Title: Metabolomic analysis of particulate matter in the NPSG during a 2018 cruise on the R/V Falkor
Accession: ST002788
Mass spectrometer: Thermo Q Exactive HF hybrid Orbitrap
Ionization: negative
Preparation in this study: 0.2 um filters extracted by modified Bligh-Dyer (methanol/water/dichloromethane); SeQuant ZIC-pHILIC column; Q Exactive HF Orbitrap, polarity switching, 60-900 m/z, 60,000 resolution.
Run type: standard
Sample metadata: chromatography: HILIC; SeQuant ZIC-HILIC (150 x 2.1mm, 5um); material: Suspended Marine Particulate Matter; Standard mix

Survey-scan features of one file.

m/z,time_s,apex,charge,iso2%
65.997,1258,7.1e5,-,-
110.035,1258,6.2e5,-,-
82.040,1258,6.2e5,-,-
108.019,1258,5.9e5,-,-
175.062,1258,5.3e5,-,-
150.066,1259,5.5e5,-,-
60.983,1260,1.0e6,-,-
106.040,1263,8.0e6,-,-
107.035,1263,3.1e6,-,-
132.056,1263,1.8e6,-,-
148.051,1263,1.0e6,-,-
121.051,1263,8.0e5,-,-
163.062,1263,7.9e5,-,-
120.056,1263,7.9e5,-,-
131.035,1263,7.8e5,-,-
105.045,1263,7.7e5,-,-
118.040,1263,7.0e5,-,-
130.040,1263,6.6e5,-,-
133.051,1263,6.3e5,-,-
171.067,1263,6.0e5,-,-
157.051,1263,6.0e5,-,-
60.869,1266,5.5e5,-,-
94.979,1269,1.4e6,-,-
60.983,1273,8.8e5,-,-
122.035,1277,1.1e6,-,-
136.051,1277,1.1e6,-,-
118.040,1277,6.6e5,-,-
90.970,1282,3.7e6,-,-
133.984,1284,9.3e5,1,-
75.993,1285,1.6e6,-,-
61.001,1285,1.1e6,-,-
134.981,1287,1.2e6,-,-
60.983,1288,6.6e5,-,-
130.040,1289,5.3e5,-,-
66.009,1292,2.3e6,-,-
61.987,1295,2.1e6,-,-
60.988,1295,7.5e5,-,-
61.988,1295,5.5e5,-,-
